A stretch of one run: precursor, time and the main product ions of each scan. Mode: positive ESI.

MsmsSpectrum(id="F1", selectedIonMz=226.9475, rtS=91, mz=[225.157, 193.121, 188.129, 174.799, 162.050, 159.965, 158.964, 142.066, 139.060, 138.054, 129.070, 124.126, 121.091, 121.073, 111.097, 96.886], ab=[6, 6, 11, 3, 8, 7, 100, 9, 10, 16, 9, 10, 7, 10, 11, 5])

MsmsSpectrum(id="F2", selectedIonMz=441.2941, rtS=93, mz=[441.296, 385.034, 372.105, 315.157, 309.087, 307.149, 267.914, 253.065, 252.061, 251.066, 250.062, 249.060, 247.143, 236.033, 226.952, 210.047, 175.034, 171.005, 158.963, 122.097, 120.083, 117.986], ab=[50, 4, 3, 4, 14, 3, 3, 3, 21, 3, 11, 100, 3, 32, 19, 5, 6, 3, 19, 6, 3, 4])

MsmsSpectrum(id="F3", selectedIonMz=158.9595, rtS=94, mz=[157.074, 146.098, 144.080, 143.072, 142.066, 140.051, 133.081, 132.080, 131.069, 130.064, 129.055, 128.050, 121.090, 119.839, 118.061, 117.056, 116.050, 115.053, 105.069, 103.073, 103.054, 102.044], ab=[6, 3, 7, 10, 14, 3, 6, 35, 5, 72, 3, 4, 4, 3, 7, 100, 20, 54, 11, 3, 15, 4])

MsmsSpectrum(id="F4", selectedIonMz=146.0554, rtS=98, mz=[144.080, 143.907, 143.072, 142.065, 141.056, 134.082, 134.045, 129.047, 128.053, 127.054, 126.044, 119.068, 118.063, 117.088, 117.057, 116.060, 115.053, 114.045, 105.046, 103.054, 102.040, 102.011], ab=[33, 3, 50, 22, 9, 4, 3, 8, 4, 11, 3, 5, 99, 7, 100, 11, 88, 4, 3, 20, 6, 5])

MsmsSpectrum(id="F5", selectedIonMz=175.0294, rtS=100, mz=[155.059, 148.114, 144.080, 134.070, 133.047, 131.069, 130.064, 129.068, 129.054, 128.062, 123.091, 120.065, 117.069, 117.054, 116.057, 111.984, 110.082, 109.075, 106.065, 105.044, 103.053, 101.002], ab=[19, 15, 26, 20, 17, 46, 100, 12, 14, 49, 15, 17, 13, 18, 14, 12, 30, 19, 33, 24, 23, 97])

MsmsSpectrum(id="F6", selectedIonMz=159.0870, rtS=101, mz=[143.073, 142.063, 140.049, 135.092, 132.079, 131.071, 130.091, 130.064, 128.950, 128.062, 120.083, 119.075, 118.058, 117.056, 116.056, 115.053, 113.037, 108.083, 106.071, 105.068, 104.048, 103.053], ab=[8, 7, 13, 9, 81, 23, 6, 100, 7, 7, 12, 9, 18, 92, 21, 89, 12, 8, 12, 9, 12, 14])

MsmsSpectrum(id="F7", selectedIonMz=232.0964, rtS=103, mz=[220.089, 217.100, 203.084, 202.077, 190.123, 190.089, 144.078, 143.073, 125.045, 121.062, 119.072, 118.064, 116.070, 115.052, 115.022, 105.070, 104.049, 103.052, 99.012, 98.059, 96.079, 95.057], ab=[41, 24, 43, 63, 43, 30, 27, 33, 22, 23, 85, 21, 100, 26, 27, 27, 23, 29, 24, 45, 22, 22])

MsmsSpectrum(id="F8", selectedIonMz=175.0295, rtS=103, mz=[173.076, 158.062, 157.075, 155.061, 130.065, 129.069, 129.046, 128.062, 123.091, 118.067, 117.067, 115.054, 112.088, 111.984, 110.082, 107.076, 106.954, 106.064, 105.069, 103.053, 101.002, 96.067], ab=[8, 10, 7, 9, 29, 11, 8, 43, 19, 10, 29, 23, 8, 16, 8, 7, 12, 14, 12, 6, 100, 6])

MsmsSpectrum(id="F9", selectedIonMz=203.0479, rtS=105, mz=[188.071, 170.060, 160.076, 159.092, 155.059, 147.063, 146.060, 145.082, 144.080, 143.072, 142.064, 140.048, 132.080, 130.065, 128.049, 119.068, 118.064, 117.056, 116.059, 115.053, 103.053, 97.967], ab=[11, 13, 2, 8, 3, 5, 67, 3, 30, 35, 19, 2, 19, 19, 3, 7, 100, 25, 3, 37, 3, 4])

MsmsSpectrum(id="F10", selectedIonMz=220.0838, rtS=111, mz=[202.078, 193.096, 192.092, 191.085, 190.077, 189.069, 165.068, 161.107, 149.105, 149.023, 139.085, 136.076, 134.956, 134.096, 130.066, 123.045, 121.027, 120.079, 115.053, 104.051, 103.053, 95.047], ab=[6, 6, 32, 100, 7, 19, 8, 6, 6, 5, 5, 15, 12, 13, 6, 5, 6, 31, 6, 5, 19, 7])

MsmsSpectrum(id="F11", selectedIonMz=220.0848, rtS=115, mz=[192.091, 191.085, 190.077, 178.077, 165.075, 163.089, 157.041, 146.060, 134.955, 134.093, 130.065, 127.054, 121.076, 121.038, 120.079, 120.043, 118.063, 115.053, 112.082, 110.059, 103.053, 102.929], ab=[16, 100, 8, 4, 5, 4, 4, 4, 5, 4, 5, 3, 4, 4, 25, 7, 4, 11, 4, 6, 11, 6])

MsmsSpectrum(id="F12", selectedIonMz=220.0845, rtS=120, mz=[204.093, 193.097, 192.091, 191.085, 190.075, 189.069, 165.069, 148.074, 139.085, 134.955, 134.096, 131.067, 130.064, 125.096, 121.082, 120.080, 109.075, 108.044, 103.054, 102.930, 101.021, 95.060], ab=[9, 9, 37, 100, 15, 22, 11, 6, 6, 7, 7, 7, 10, 6, 7, 27, 6, 6, 6, 6, 6, 10])

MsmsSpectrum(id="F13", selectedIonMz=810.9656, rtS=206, mz=[609.232, 608.229, 423.160, 422.147, 421.145, 405.150, 236.077, 218.066, 204.086, 200.056, 189.095, 188.091, 186.076, 171.084, 170.081, 168.065, 146.081, 139.058, 138.054, 128.070, 126.055, 110.059], ab=[4, 15, 6, 4, 17, 6, 4, 19, 12, 6, 9, 100, 6, 7, 67, 18, 10, 4, 45, 24, 16, 4])

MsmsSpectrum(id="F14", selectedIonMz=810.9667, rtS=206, mz=[609.232, 608.228, 423.160, 422.149, 421.145, 405.149, 236.077, 218.066, 204.087, 200.055, 189.095, 188.092, 186.076, 171.084, 170.081, 168.065, 146.081, 144.066, 138.054, 128.070, 126.054, 110.059], ab=[5, 16, 5, 3, 15, 9, 4, 23, 14, 7, 10, 100, 6, 7, 63, 18, 7, 3, 52, 29, 21, 4])

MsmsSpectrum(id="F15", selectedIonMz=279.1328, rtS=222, mz=[262.112, 235.112, 221.093, 220.088, 219.081, 216.105, 205.100, 204.093, 203.085, 202.077, 193.097, 192.093, 191.086, 190.077, 144.101, 142.041, 132.101, 130.085, 115.054, 112.075, 105.033, 103.020], ab=[7, 9, 16, 100, 10, 9, 11, 14, 25, 19, 13, 91, 48, 7, 21, 5, 5, 27, 6, 6, 5, 32])

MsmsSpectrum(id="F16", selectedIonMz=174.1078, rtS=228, mz=[168.083, 156.063, 155.059, 140.127, 132.101, 132.079, 132.043, 131.073, 131.059, 129.046, 128.106, 128.049, 120.082, 118.065, 117.058, 115.073, 115.054, 105.071, 104.049, 101.002, 100.022, 97.994], ab=[7, 9, 22, 7, 100, 7, 53, 7, 13, 7, 87, 49, 9, 24, 21, 7, 10, 7, 17, 15, 7, 6])

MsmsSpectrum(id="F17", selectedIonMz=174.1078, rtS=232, mz=[156.102, 155.054, 149.096, 145.075, 134.085, 132.102, 132.043, 131.061, 130.065, 129.110, 129.068, 128.107, 128.060, 118.065, 117.069, 117.056, 116.058, 104.049, 103.056, 101.038, 101.003, 95.056], ab=[11, 11, 8, 21, 9, 73, 52, 7, 9, 18, 16, 100, 49, 23, 20, 24, 15, 18, 10, 10, 9, 8])

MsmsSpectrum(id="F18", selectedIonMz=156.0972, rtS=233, mz=[154.085, 145.940, 143.072, 142.064, 131.971, 130.063, 128.949, 128.050, 127.055, 125.046, 117.055, 116.987, 116.062, 110.961, 109.075, 108.053, 107.059, 106.997, 103.054, 102.045, 100.940, 99.015], ab=[32, 18, 100, 15, 24, 36, 24, 19, 18, 32, 52, 21, 17, 17, 25, 17, 18, 16, 17, 21, 22, 15])

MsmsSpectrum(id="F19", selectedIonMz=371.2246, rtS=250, mz=[331.131, 315.170, 212.059, 205.126, 204.123, 197.097, 196.095, 181.044, 177.110, 168.069, 166.086, 152.068, 148.062, 136.061, 134.027, 133.084, 129.101, 128.107, 122.027, 116.069, 110.069, 105.000], ab=[6, 6, 14, 14, 11, 15, 100, 7, 6, 6, 6, 7, 10, 31, 19, 22, 6, 6, 8, 6, 9, 6])

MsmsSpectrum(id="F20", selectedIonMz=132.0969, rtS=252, mz=[128.065, 120.066, 119.004, 107.061, 105.041, 103.053], ab=[39, 57, 35, 24, 74, 100])

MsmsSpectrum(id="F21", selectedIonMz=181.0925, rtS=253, mz=[166.075, 163.085, 159.011, 137.105, 136.098, 135.116, 135.091, 122.083, 121.075, 120.067, 119.059, 118.064, 115.055, 109.074, 108.079, 108.065, 107.060, 105.042, 103.053, 101.001, 97.967, 95.058], ab=[4, 11, 4, 10, 61, 5, 100, 33, 66, 39, 6, 4, 7, 8, 8, 5, 23, 4, 14, 9, 6, 9])

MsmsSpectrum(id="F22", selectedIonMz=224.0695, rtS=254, mz=[192.094, 191.087, 177.140, 165.071, 161.056, 149.105, 144.082, 136.026, 135.026, 122.084, 121.065, 120.080, 119.071, 117.055, 115.053, 109.075, 107.046, 105.069, 104.051, 103.054, 97.990, 96.066], ab=[22, 63, 34, 14, 14, 15, 13, 18, 95, 14, 13, 100, 28, 16, 17, 59, 15, 39, 13, 54, 13, 14])

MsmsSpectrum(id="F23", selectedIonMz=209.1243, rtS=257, mz=[173.038, 167.061, 164.071, 154.072, 147.038, 146.058, 140.089, 139.086, 138.127, 122.059, 121.083, 120.080, 120.044, 118.065, 114.090, 111.092, 111.062, 110.059, 105.068, 103.053, 98.060, 96.044], ab=[4, 6, 12, 9, 4, 4, 12, 100, 3, 10, 3, 9, 6, 7, 4, 6, 3, 36, 3, 6, 6, 6])

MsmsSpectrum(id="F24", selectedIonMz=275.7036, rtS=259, mz=[255.114, 225.171, 220.088, 214.162, 213.160, 192.094, 191.027, 185.164, 143.089, 142.086, 120.080, 115.094, 114.090, 112.086, 95.059], ab=[2, 11, 7, 3, 22, 3, 2, 7, 7, 64, 5, 8, 100, 19, 4])

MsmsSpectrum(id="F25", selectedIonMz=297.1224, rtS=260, mz=[280.100, 238.089, 234.095, 220.088, 192.067, 191.086, 186.091, 166.086, 162.092, 158.098, 147.065, 146.059, 144.080, 136.076, 131.048, 128.049, 121.083, 120.080, 115.020, 107.048, 104.052, 103.053], ab=[14, 15, 10, 10, 10, 3, 8, 13, 4, 3, 4, 59, 7, 5, 5, 17, 8, 100, 5, 5, 6, 14])

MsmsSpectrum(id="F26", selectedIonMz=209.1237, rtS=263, mz=[195.091, 183.149, 167.061, 164.075, 162.126, 155.154, 154.073, 153.066, 146.059, 140.049, 139.086, 138.127, 135.090, 122.082, 121.083, 120.080, 115.053, 114.091, 107.048, 103.053, 98.059, 95.072], ab=[6, 11, 6, 5, 4, 5, 19, 5, 6, 5, 12, 27, 5, 5, 9, 100, 8, 15, 4, 41, 31, 5])

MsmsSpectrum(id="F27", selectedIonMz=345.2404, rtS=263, mz=[213.156, 204.104, 185.165, 175.122, 169.075, 146.025, 144.063, 139.086, 132.099, 132.077, 130.099, 129.102, 128.069, 126.054, 114.090, 112.087, 111.043, 110.059, 105.069, 100.075, 96.041, 95.022], ab=[22, 22, 45, 23, 23, 23, 23, 49, 34, 24, 24, 45, 34, 26, 100, 37, 25, 39, 41, 29, 23, 26])

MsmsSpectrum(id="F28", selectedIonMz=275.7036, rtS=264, mz=[275.707, 226.173, 225.171, 220.088, 214.164, 213.159, 196.133, 185.165, 166.087, 143.089, 142.086, 120.080, 115.094, 114.090, 113.090, 112.086, 95.060], ab=[2, 2, 13, 6, 4, 26, 2, 7, 2, 6, 65, 6, 6, 100, 2, 20, 5])

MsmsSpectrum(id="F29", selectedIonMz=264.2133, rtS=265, mz=[262.098, 245.128, 222.059, 220.085, 219.090, 217.075, 213.160, 202.192, 192.093, 191.086, 185.164, 176.053, 164.070, 150.130, 143.089, 142.086, 130.066, 120.080, 118.064, 116.071, 115.095, 114.090], ab=[100, 8, 20, 7, 5, 12, 21, 12, 8, 4, 12, 15, 7, 8, 7, 37, 5, 12, 19, 5, 8, 65])

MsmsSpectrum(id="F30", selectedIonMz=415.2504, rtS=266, mz=[211.144, 208.097, 199.144, 195.010, 191.979, 190.087, 177.111, 171.148, 170.117, 167.090, 166.086, 163.096, 162.091, 149.059, 149.024, 146.059, 134.025, 133.085, 129.102, 121.083, 120.080, 116.071], ab=[7, 18, 3, 4, 3, 5, 6, 3, 4, 5, 51, 3, 33, 3, 7, 2, 3, 26, 4, 8, 100, 4])

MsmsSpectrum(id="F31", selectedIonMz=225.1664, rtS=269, mz=[223.143, 177.139, 157.086, 145.045, 143.040, 139.019, 134.956, 133.076, 129.069, 125.972, 121.076, 120.081, 117.933, 117.069, 111.090, 109.075, 108.066, 105.069, 105.034, 103.054, 97.991, 97.968], ab=[33, 53, 37, 33, 30, 32, 48, 30, 39, 34, 39, 64, 40, 32, 100, 48, 51, 35, 43, 72, 32, 82])

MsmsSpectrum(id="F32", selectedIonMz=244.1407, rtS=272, mz=[198.112, 180.102, 154.073, 152.107, 152.071, 151.122, 149.978, 138.092, 131.050, 130.066, 124.074, 120.080, 112.112, 110.058, 107.050, 105.069, 103.054, 98.058, 97.075, 96.062, 96.043, 95.059], ab=[5, 13, 10, 8, 12, 9, 6, 20, 5, 10, 8, 18, 4, 6, 5, 12, 14, 8, 9, 7, 7, 100])

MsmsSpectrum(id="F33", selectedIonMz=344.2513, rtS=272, mz=[205.097, 189.073, 188.070, 170.060, 159.092, 147.062, 146.060, 144.080, 143.072, 142.064, 132.080, 130.065, 118.064, 116.070], ab=[8, 6, 100, 6, 28, 2, 46, 13, 3, 3, 10, 4, 10, 7])

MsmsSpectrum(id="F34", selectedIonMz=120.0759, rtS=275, mz=[115.110, 107.048, 105.144, 105.060, 105.043, 104.054, 103.053, 102.045, 99.945, 95.047], ab=[4, 9, 8, 12, 21, 22, 100, 25, 9, 21])

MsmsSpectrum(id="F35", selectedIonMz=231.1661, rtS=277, mz=[220.088, 203.085, 202.076, 191.086, 183.056, 170.060, 156.081, 155.060, 140.055, 132.102, 132.082, 130.088, 130.064, 128.938, 125.071, 120.079, 113.961, 109.107, 105.069, 103.055, 97.990, 95.057], ab=[31, 73, 97, 51, 35, 50, 39, 53, 33, 54, 38, 40, 100, 33, 36, 82, 35, 31, 36, 37, 82, 31])

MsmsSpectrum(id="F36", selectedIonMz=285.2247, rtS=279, mz=[285.228, 254.198, 245.216, 244.213, 227.186, 221.091, 220.088, 214.163, 213.159, 204.090, 193.097, 192.092, 185.164, 166.086, 143.089, 142.086, 141.113, 131.128, 120.080, 115.094, 114.090, 100.074], ab=[5, 3, 7, 59, 14, 9, 8, 4, 23, 2, 3, 3, 13, 3, 6, 66, 7, 5, 5, 6, 100, 4])

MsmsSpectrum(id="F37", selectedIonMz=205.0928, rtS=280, mz=[146.060, 144.080, 143.106, 143.072, 142.064, 132.080, 130.064, 121.084, 120.080, 118.064, 117.055, 115.053, 104.056, 103.053], ab=[14, 5, 4, 6, 3, 3, 11, 8, 100, 22, 6, 5, 3, 32])

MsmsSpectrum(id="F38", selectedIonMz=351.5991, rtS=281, mz=[206.100, 205.097, 189.074, 188.070, 160.095, 159.092, 146.059, 144.065, 116.070], ab=[11, 66, 14, 100, 3, 17, 7, 8, 9])

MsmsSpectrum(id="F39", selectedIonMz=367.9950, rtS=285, mz=[367.998, 366.278, 363.995, 363.746, 360.274, 359.242, 358.991, 354.991, 354.740, 350.236, 349.988, 345.981, 345.734, 342.733, 341.229, 225.098, 164.082, 144.067, 129.101, 126.053, 110.070, 110.060], ab=[23, 100, 24, 63, 23, 66, 35, 24, 62, 63, 54, 33, 31, 15, 17, 25, 17, 17, 22, 17, 23, 20])

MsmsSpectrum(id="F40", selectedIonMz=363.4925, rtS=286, mz=[360.276, 359.242, 358.992, 356.275, 354.989, 354.738, 350.238, 349.987, 345.980, 345.733, 322.981, 260.100, 257.196, 225.097, 198.075, 156.074, 129.101, 126.053, 111.042, 110.070, 96.043, 95.084], ab=[69, 78, 65, 32, 46, 51, 71, 82, 47, 84, 43, 36, 36, 54, 39, 43, 100, 73, 35, 78, 38, 34])

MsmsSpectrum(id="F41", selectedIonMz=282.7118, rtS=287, mz=[235.111, 221.092, 220.142, 220.088, 219.080, 205.100, 204.090, 203.085, 202.077, 193.096, 192.093, 191.085, 190.077, 164.081, 130.064, 115.054, 114.091, 110.070, 109.100, 105.069, 95.084, 95.059], ab=[6, 18, 7, 95, 9, 12, 16, 27, 15, 14, 100, 67, 7, 8, 11, 6, 11, 39, 7, 8, 8, 6])

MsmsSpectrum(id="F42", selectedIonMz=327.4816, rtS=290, mz=[323.233, 322.984, 318.974, 318.727, 314.719, 311.136, 309.003, 308.804, 260.102, 253.092, 225.099, 164.081, 156.076, 144.065, 139.086, 128.069, 126.091, 126.054, 110.070, 109.100, 97.100, 95.084], ab=[42, 20, 37, 37, 29, 22, 25, 30, 20, 31, 41, 32, 37, 21, 100, 26, 41, 34, 77, 27, 38, 41])

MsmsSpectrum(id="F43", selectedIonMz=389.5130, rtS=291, mz=[387.157, 385.265, 385.015, 381.258, 381.011, 380.762, 376.759, 376.259, 376.009, 372.006, 371.757, 363.249, 363.001, 354.245, 333.155, 308.974, 269.115, 260.101, 225.098, 214.988, 133.059, 109.101], ab=[19, 100, 67, 21, 37, 65, 20, 71, 69, 33, 42, 33, 56, 27, 20, 25, 23, 33, 41, 20, 19, 22])

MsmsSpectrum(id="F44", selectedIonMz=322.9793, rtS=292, mz=[320.167, 306.714, 289.121, 260.103, 225.097, 180.065, 164.082, 162.077, 156.077, 150.054, 144.065, 139.087, 129.101, 128.069, 127.039, 126.090, 126.054, 111.043, 110.071, 109.101, 97.027, 95.084], ab=[25, 21, 44, 26, 38, 38, 30, 20, 20, 20, 36, 96, 44, 36, 28, 57, 47, 35, 100, 41, 33, 35])

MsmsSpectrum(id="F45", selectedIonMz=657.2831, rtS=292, mz=[657.292, 655.342, 655.288, 654.338, 653.334, 651.619, 651.282, 504.671, 475.319, 469.325, 439.303, 428.963, 383.194, 288.119, 270.106, 243.099, 188.111, 187.142, 187.107, 187.071, 159.078, 133.085], ab=[16, 16, 7, 38, 100, 19, 8, 7, 7, 6, 8, 8, 14, 22, 6, 6, 9, 13, 13, 27, 26, 9])

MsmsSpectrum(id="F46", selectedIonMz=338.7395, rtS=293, mz=[260.104, 225.099, 220.088, 216.087, 180.065, 174.055, 164.081, 156.076, 150.055, 144.064, 134.955, 133.060, 127.039, 126.090, 126.054, 120.079, 111.043, 110.070, 109.101, 97.100, 97.027, 95.084], ab=[33, 41, 34, 30, 54, 78, 30, 38, 78, 31, 39, 28, 42, 28, 47, 26, 37, 100, 51, 35, 26, 45])

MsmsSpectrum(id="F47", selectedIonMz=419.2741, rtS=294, mz=[415.298, 414.963, 409.294, 408.960, 403.961, 403.291, 402.957, 397.288, 396.953, 393.287, 392.954, 391.283, 390.951, 387.282, 386.950, 367.283, 366.949, 349.002, 284.258, 149.023, 129.101, 127.038], ab=[17, 22, 24, 37, 7, 75, 100, 18, 28, 29, 48, 5, 6, 4, 8, 8, 13, 4, 6, 3, 11, 3])

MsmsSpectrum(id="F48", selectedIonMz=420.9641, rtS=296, mz=[420.969, 415.298, 414.964, 409.963, 409.294, 408.960, 403.958, 403.291, 402.957, 397.287, 396.952, 393.287, 392.953, 390.947, 387.283, 386.950, 374.949, 367.284, 366.950, 284.257, 149.023, 129.102], ab=[8, 20, 22, 4, 32, 44, 8, 77, 100, 15, 20, 28, 42, 6, 4, 6, 4, 12, 21, 4, 3, 10])

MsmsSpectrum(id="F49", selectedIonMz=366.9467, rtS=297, mz=[366.950, 361.280, 360.946, 355.274, 354.942, 327.032, 309.022, 301.230, 300.896, 284.258, 282.033, 275.207, 257.197, 250.017, 238.044, 232.005, 188.016, 147.112, 134.026, 130.086, 129.101, 97.100], ab=[100, 16, 24, 5, 4, 4, 2, 3, 4, 3, 2, 2, 5, 2, 4, 3, 4, 3, 2, 3, 16, 2])

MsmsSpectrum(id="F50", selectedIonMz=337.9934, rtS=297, mz=[333.092, 324.735, 315.081, 306.133, 298.074, 297.070, 260.102, 253.082, 225.100, 223.108, 188.069, 180.102, 174.055, 156.076, 152.106, 143.117, 133.060, 129.102, 120.080, 110.070, 109.100, 95.084], ab=[25, 12, 71, 15, 20, 100, 10, 12, 12, 22, 11, 27, 65, 12, 11, 11, 10, 13, 28, 21, 16, 18])

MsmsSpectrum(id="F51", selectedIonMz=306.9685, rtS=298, mz=[301.230, 300.895, 295.224, 294.891, 285.033, 275.965, 275.715, 271.960, 271.211, 270.961, 268.993, 263.201, 257.197, 241.043, 175.006, 162.984, 132.080, 130.086, 129.102, 110.070, 97.100, 95.085], ab=[49, 100, 21, 27, 16, 33, 76, 13, 43, 58, 19, 13, 35, 16, 19, 19, 14, 14, 98, 19, 13, 23])

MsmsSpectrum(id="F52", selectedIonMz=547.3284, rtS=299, mz=[515.319, 460.964, 443.314, 385.292, 371.126, 366.952, 257.198, 222.058, 221.136, 188.070, 178.115, 177.113, 175.097, 170.082, 147.113, 134.089, 134.028, 133.085, 131.069, 129.102, 128.070, 126.054], ab=[3, 3, 3, 3, 3, 4, 6, 5, 6, 3, 4, 20, 3, 4, 6, 12, 3, 100, 4, 18, 5, 4])

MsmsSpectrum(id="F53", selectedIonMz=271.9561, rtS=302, mz=[257.198, 253.095, 232.005, 225.097, 222.059, 188.016, 174.995, 164.999, 164.081, 162.983, 156.076, 138.062, 137.059, 129.102, 123.116, 121.100, 120.080, 119.048, 110.070, 109.100, 97.100, 95.085], ab=[6, 5, 6, 8, 9, 21, 12, 7, 9, 8, 11, 8, 100, 29, 6, 6, 5, 20, 19, 8, 8, 14])

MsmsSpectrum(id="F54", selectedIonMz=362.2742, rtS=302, mz=[362.278, 356.273, 341.732, 337.229, 336.976, 330.719, 325.222, 324.972, 323.217, 306.965, 266.202, 257.195, 249.159, 238.045, 235.110, 232.006, 220.089, 188.015, 156.033, 151.086, 129.102, 127.037], ab=[100, 26, 22, 19, 29, 28, 22, 21, 18, 17, 21, 22, 42, 34, 18, 25, 25, 37, 33, 25, 75, 26])

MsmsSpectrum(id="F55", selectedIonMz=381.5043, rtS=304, mz=[378.279, 377.280, 377.005, 376.946, 372.755, 371.273, 368.250, 368.000, 363.747, 338.097, 315.082, 303.099, 301.231, 297.070, 257.197, 249.160, 235.108, 147.111, 131.085, 129.101, 120.081, 117.069], ab=[20, 73, 15, 100, 15, 27, 21, 15, 14, 11, 16, 20, 14, 13, 28, 15, 34, 20, 16, 80, 26, 11])

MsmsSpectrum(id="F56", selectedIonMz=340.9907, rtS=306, mz=[336.989, 332.236, 331.233, 330.898, 328.231, 315.082, 297.070, 263.102, 236.111, 235.107, 173.071, 155.071, 144.077, 133.085, 129.102, 122.065, 121.084, 120.080, 111.043, 109.100, 97.100, 95.084], ab=[12, 22, 10, 12, 9, 13, 18, 12, 10, 74, 12, 10, 13, 23, 14, 11, 11, 100, 11, 17, 12, 26])

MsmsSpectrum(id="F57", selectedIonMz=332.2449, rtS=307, mz=[326.244, 253.020, 236.110, 235.108, 227.175, 225.170, 220.167, 213.160, 196.134, 189.040, 185.164, 142.086, 129.101, 121.083, 120.080, 114.090, 112.086, 110.060, 109.100, 103.053, 97.100, 95.084], ab=[23, 9, 6, 30, 6, 13, 12, 18, 6, 14, 12, 44, 10, 14, 100, 48, 20, 10, 11, 5, 6, 25])

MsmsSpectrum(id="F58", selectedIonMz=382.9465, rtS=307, mz=[382.950, 381.268, 380.934, 378.292, 377.278, 376.945, 371.243, 361.278, 340.996, 333.974, 330.240, 329.988, 325.734, 321.229, 257.196, 235.108, 147.112, 144.065, 129.102, 120.080, 104.051, 95.085], ab=[100, 15, 10, 18, 16, 21, 21, 9, 11, 10, 16, 23, 9, 10, 10, 18, 14, 11, 56, 23, 11, 12])

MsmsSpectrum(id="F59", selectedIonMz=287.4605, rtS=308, mz=[275.208, 257.197, 243.150, 238.154, 192.101, 179.117, 147.114, 130.105, 130.085, 129.102, 128.070, 127.038, 123.116, 121.101, 111.043, 110.059, 109.100, 109.027, 105.069, 104.052, 101.106, 95.084], ab=[9, 13, 7, 5, 5, 7, 11, 11, 13, 100, 9, 12, 8, 9, 9, 15, 19, 6, 6, 5, 7, 18])

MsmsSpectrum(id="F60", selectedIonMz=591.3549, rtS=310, mz=[591.355, 586.363, 586.021, 585.690, 580.021, 579.679, 562.929, 540.912, 537.678, 484.327, 483.991, 483.655, 477.990, 477.652, 447.970, 429.976, 411.961, 360.948, 177.113, 145.048, 133.086, 127.038], ab=[30, 27, 36, 46, 45, 28, 71, 100, 34, 49, 55, 58, 35, 27, 27, 41, 47, 58, 32, 29, 65, 27])

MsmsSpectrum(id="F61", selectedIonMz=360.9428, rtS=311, mz=[360.946, 355.276, 354.943, 349.737, 349.268, 345.235, 344.984, 340.983, 340.732, 336.229, 335.979, 333.229, 332.978, 328.977, 328.727, 320.972, 295.226, 294.892, 284.258, 257.197, 129.102, 127.038], ab=[100, 19, 25, 2, 5, 5, 8, 3, 7, 6, 8, 4, 6, 3, 6, 3, 2, 6, 2, 6, 21, 3])

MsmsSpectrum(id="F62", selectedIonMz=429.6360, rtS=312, mz=[424.304, 423.970, 418.301, 417.967, 412.965, 412.298, 411.963, 406.293, 405.959, 402.294, 401.960, 400.288, 399.954, 395.956, 376.289, 375.955, 361.281, 360.946, 336.903, 310.274, 129.101, 127.038], ab=[9, 23, 16, 40, 3, 39, 100, 8, 21, 13, 38, 2, 4, 5, 4, 11, 5, 10, 3, 5, 11, 2])

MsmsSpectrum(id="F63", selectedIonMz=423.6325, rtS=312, mz=[419.298, 418.964, 413.295, 412.960, 411.963, 407.960, 407.291, 406.957, 401.959, 401.286, 400.953, 397.959, 397.288, 396.954, 391.282, 375.955, 371.283, 370.950, 361.280, 360.947, 266.202, 129.102], ab=[28, 25, 32, 44, 12, 14, 83, 100, 14, 23, 30, 10, 37, 45, 12, 14, 9, 15, 38, 48, 13, 23])

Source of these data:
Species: Photorhabdus or Xenorhabdus
Instrument: impact
Preparation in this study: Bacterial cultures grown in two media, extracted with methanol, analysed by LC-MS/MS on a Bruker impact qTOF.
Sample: method: Bruker impact qTOF LC-MS/MS; extract: methanol; material: bacterial culture extract
Study: PhotoXeno Thai screen
